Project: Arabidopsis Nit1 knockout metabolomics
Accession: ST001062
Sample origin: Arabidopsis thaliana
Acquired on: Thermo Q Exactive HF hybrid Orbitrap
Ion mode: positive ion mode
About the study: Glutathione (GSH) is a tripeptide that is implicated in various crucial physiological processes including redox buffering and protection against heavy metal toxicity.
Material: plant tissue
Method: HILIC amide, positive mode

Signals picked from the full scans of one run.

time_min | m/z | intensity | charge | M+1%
3.48 | 118.0652 | 4.3e6 | 1 | 9
3.49 | 88.0760 | 2.8e6 | - | -
3.51 | 144.0445 | 2.2e6 | - | -
3.51 | 241.1435 | 2.2e6 | - | -
3.51 | 362.0640 | 1.1e6 | - | -
3.53 | 132.1020 | 6.9e6 | 1 | 6
3.54 | 538.2289 | 2.1e6 | 1 | 34
3.54 | 209.1399 | 1.9e6 | 1 | 14
3.54 | 598.2500 | 1.4e6 | 1 | 29
3.57 | 232.0277 | 4.7e6 | 1 | 8
3.57 | 220.0819 | 1.9e6 | 1 | 10
3.58 | 118.0652 | 2.7e6 | - | -
3.58 | 165.0548 | 9.9e5 | - | -
3.61 | 268.1394 | 5.9e6 | - | -
3.61 | 205.0498 | 5.0e6 | 1 | 12
3.61 | 146.0635 | 4.9e6 | - | -
3.61 | 343.1180 | 2.5e6 | 1 | 21
3.61 | 373.1286 | 2.5e6 | 1 | 21
3.61 | 154.0500 | 1.9e6 | - | -
3.61 | 240.0869 | 1.4e6 | 1 | 10
3.61 | 137.0599 | 1.2e6 | - | -
3.61 | 111.0442 | 1.2e6 | - | -
3.61 | 212.1032 | 1.1e6 | - | -
3.61 | 413.1558 | 1.1e6 | 1 | 22
3.61 | 325.1073 | 1.1e6 | 1 | 20
3.61 | 193.0861 | 1.1e6 | - | -
3.61 | 163.0755 | 1.1e6 | - | -
3.61 | 302.1238 | 9.8e5 | - | -
3.64 | 146.0635 | 4.4e6 | - | -
3.65 | 84.0445 | 1.7e6 | - | -
3.65 | 372.1294 | 1.5e6 | - | -
3.65 | 200.0919 | 1.3e6 | - | -
3.69 | 160.0605 | 3.8e6 | - | -
3.69 | 174.0763 | 2.1e6 | - | -
3.69 | 116.0707 | 9.7e5 | - | -
3.70 | 134.0813 | 1.7e6 | - | -
3.72 | 97.0286 | 1.7e6 | - | -
3.72 | 228.0867 | 1.3e6 | 1 | 11
3.75 | 252.1093 | 7.9e6 | 1 | 12
3.75 | 151.0755 | 4.7e6 | 1 | 9
3.75 | 318.3006 | 4.2e6 | 1 | 21
3.75 | 176.0919 | 3.6e6 | 1 | 7
3.75 | 369.1184 | 3.1e6 | 1 | 16
3.75 | 109.0649 | 3.0e6 | 1 | 6
3.75 | 393.0587 | 2.4e6 | 1 | 17
3.75 | 97.0286 | 2.4e6 | - | -
3.75 | 333.1184 | 2.4e6 | 1 | 16
3.75 | 170.0575 | 1.9e6 | - | -
3.75 | 420.2233 | 1.7e6 | 1 | 27
3.75 | 425.1576 | 1.7e6 | 1 | 25
3.75 | 400.1605 | 1.6e6 | 1 | 23
3.75 | 399.1404 | 1.5e6 | 1 | 21
3.75 | 92.0370 | 1.4e6 | - | -
3.75 | 192.0505 | 9.8e5 | - | -
3.76 | 160.0606 | 6.2e6 | 1 | 7
3.76 | 114.0551 | 3.5e6 | 1 | 6
3.76 | 316.2850 | 2.2e6 | 1 | 16
3.76 | 296.1344 | 2.1e6 | - | -
3.76 | 139.0391 | 1.6e6 | - | -
3.76 | 111.0918 | 1.3e6 | - | -
3.76 | 158.0813 | 1.3e6 | - | -
3.76 | 348.1657 | 9.7e5 | 1 | 17
3.77 | 146.0635 | 5.1e6 | - | -
3.77 | 136.0619 | 1.5e6 | - | -
3.77 | 142.0501 | 1.3e6 | - | -
3.77 | 118.0652 | 2.3e6 | - | -
3.80 | 282.0612 | 5.2e6 | 1 | 14
3.80 | 139.9148 | 4.8e6 | - | -
3.80 | 233.0593 | 4.6e6 | 1 | 10
3.80 | 184.0606 | 2.9e6 | 1 | 10
3.80 | 240.8664 | 2.4e6 | - | -
3.80 | 118.0652 | 2.3e6 | - | -
3.80 | 280.0455 | 2.0e6 | - | -
3.80 | 84.0445 | 1.9e6 | - | -
3.80 | 120.0445 | 1.8e6 | - | -
3.80 | 298.0561 | 1.8e6 | 1 | 15
3.80 | 125.0711 | 1.3e6 | - | -
3.80 | 341.8182 | 1.0e6 | - | -
3.81 | 147.0652 | 2.3e6 | - | -
3.81 | 141.0547 | 1.6e6 | - | -
3.81 | 140.0469 | 1.1e6 | - | -
3.81 | 307.0851 | 1.0e6 | - | -
3.82 | 133.0649 | 1.6e6 | 1 | 11
3.83 | 228.1233 | 2.2e6 | 1 | 11
3.83 | 320.1343 | 2.1e6 | 1 | 13
3.84 | 138.0187 | 8.9e6 | - | -
3.84 | 328.1427 | 7.7e6 | - | -
3.84 | 211.1331 | 6.7e6 | - | -
3.84 | 194.0485 | 5.6e6 | - | -
3.84 | 571.4726 | 4.0e6 | 1 | 41
3.84 | 760.5130 | 3.8e6 | - | -
3.84 | 213.1488 | 3.3e6 | - | -
3.84 | 229.1437 | 2.8e6 | - | -
3.84 | 573.4886 | 2.7e6 | - | -
3.84 | 762.5279 | 2.3e6 | 1 | 33
3.84 | 162.0585 | 2.0e6 | - | -
3.84 | 264.1267 | 1.6e6 | - | -
3.84 | 140.0343 | 1.6e6 | - | -
3.84 | 549.4885 | 1.6e6 | - | -
3.84 | 135.1169 | 1.5e6 | - | -
3.84 | 263.0951 | 1.4e6 | - | -
3.84 | 227.1279 | 1.3e6 | - | -
3.84 | 109.1013 | 1.2e6 | - | -
3.84 | 129.0547 | 1.1e6 | - | -
3.84 | 98.0602 | 1.1e6 | - | -
3.84 | 300.1087 | 1.1e6 | - | -
3.85 | 378.1763 | 7.2e6 | 1 | 17
3.85 | 85.0649 | 5.3e6 | 1 | 7
3.85 | 406.2077 | 5.1e6 | 1 | 25
3.85 | 282.0976 | 3.4e6 | 1 | 13
3.85 | 310.1499 | 3.4e6 | 1 | 14
3.85 | 199.0967 | 2.0e6 | - | -
3.85 | 103.0755 | 2.0e6 | - | -
3.85 | 236.1131 | 1.7e6 | - | -
3.85 | 558.1911 | 1.6e6 | - | -
3.85 | 312.1655 | 1.3e6 | 1 | 13
3.85 | 369.1911 | 1.2e6 | 1 | 21
3.85 | 342.1763 | 1.2e6 | 1 | 20
3.85 | 115.0755 | 1.2e6 | - | -
3.85 | 579.5354 | 1.1e6 | 1 | 47
3.86 | 146.0635 | 6.1e6 | - | -
3.86 | 353.1922 | 4.3e6 | 1 | 17
3.86 | 88.0758 | 3.5e6 | - | -
3.86 | 230.1026 | 3.4e6 | 1 | 10
3.86 | 174.1126 | 2.4e6 | - | -
3.86 | 310.1863 | 2.2e6 | - | -
3.86 | 432.2596 | 2.1e6 | 1 | 19
3.86 | 425.1576 | 1.6e6 | - | -
3.86 | 361.1496 | 1.3e6 | - | -
3.89 | 124.0395 | 8.2e6 | 1 | 7
3.89 | 146.0635 | 5.2e6 | - | -
3.89 | 144.9823 | 3.8e6 | - | -
3.89 | 409.1837 | 2.1e6 | 1 | 18
3.94 | 85.0649 | 2.8e6 | - | -
3.94 | 143.0817 | 2.0e6 | 1 | 6
3.95 | 163.0755 | 4.5e6 | - | -
3.95 | 84.0445 | 1.3e6 | - | -
3.96 | 102.1279 | 4.2e6 | - | -
3.96 | 92.0370 | 1.1e6 | - | -
3.97 | 135.1017 | 4.5e6 | - | -
3.97 | 144.9823 | 4.0e6 | - | -
3.97 | 118.0652 | 2.1e6 | - | -
3.97 | 113.0598 | 1.5e6 | - | -
3.97 | 411.1630 | 9.6e5 | 1 | 21
4.01 | 381.0950 | 3.2e6 | 1 | 21
4.01 | 103.0543 | 2.0e6 | - | -
4.02 | 365.1211 | 3.2e6 | 1 | 19
4.03 | 118.0652 | 2.3e6 | - | -
4.03 | 135.1016 | 5.6e6 | - | -
4.04 | 131.0493 | 6.2e6 | - | -
4.05 | 411.1056 | 5.2e6 | 1 | 18
4.05 | 162.0551 | 4.6e6 | 1 | 12
4.05 | 395.1316 | 4.5e6 | 1 | 18
4.05 | 144.9823 | 4.3e6 | - | -
4.05 | 127.0391 | 3.7e6 | - | -
4.05 | 118.0652 | 2.4e6 | - | -
4.05 | 314.1456 | 1.9e6 | 1 | 12
4.05 | 323.1638 | 1.6e6 | - | -
4.05 | 343.0884 | 1.0e6 | - | -
4.06 | 88.0758 | 3.5e6 | - | -
4.10 | 148.0605 | 1.7e6 | - | -
4.11 | 131.0493 | 2.9e6 | - | -
4.12 | 163.0755 | 5.1e6 | - | -
4.13 | 170.1177 | 5.1e6 | 1 | 11
4.13 | 102.1279 | 4.7e6 | - | -
4.13 | 118.0653 | 2.2e6 | - | -
4.13 | 144.9823 | 4.9e6 | - | -
4.13 | 188.1283 | 2.8e6 | - | -
4.15 | 225.0871 | 1.1e6 | 1 | 17
4.16 | 146.0636 | 4.8e6 | - | -
4.16 | 135.1017 | 8.2e6 | 1 | 6
4.16 | 342.2127 | 1.5e6 | 1 | 14
4.18 | 104.1071 | 1.4e6 | - | -
4.19 | 189.1276 | 2.2e6 | 1 | 14
4.19 | 319.1368 | 2.1e6 | - | -
4.19 | 103.0543 | 1.2e6 | - | -
4.20 | 289.0558 | 7.4e6 | 1 | 12
4.20 | 127.0391 | 6.5e6 | - | -
4.20 | 306.1187 | 4.0e6 | 1 | 9
4.20 | 503.3220 | 2.1e6 | 1 | 29
4.20 | 270.1187 | 1.4e6 | 1 | 10
4.20 | 538.2291 | 1.1e6 | 1 | 27
4.20 | 398.1486 | 1.1e6 | - | -
4.21 | 163.0755 | 6.5e6 | - | -
4.24 | 280.1394 | 1.2e6 | - | -
4.26 | 210.0611 | 1.9e6 | 1 | 8
4.26 | 103.0544 | 1.5e6 | - | -
4.26 | 146.0635 | 4.5e6 | - | -
4.27 | 380.1920 | 4.0e6 | 1 | 18
4.27 | 379.0963 | 2.3e6 | - | -
4.28 | 127.0391 | 7.0e6 | - | -
4.28 | 207.1382 | 2.3e6 | 1 | 16
4.28 | 225.1123 | 1.5e6 | 1 | 11
4.28 | 782.5695 | 1.4e6 | 1 | 44
4.28 | 191.1028 | 1.3e6 | - | -
4.28 | 151.0755 | 9.6e5 | - | -
4.28 | 112.0394 | 9.5e5 | - | -
4.29 | 243.1230 | 1.7e6 | 1 | 12
4.29 | 236.1131 | 1.2e6 | - | -
4.29 | 261.1336 | 1.2e6 | 1 | 15
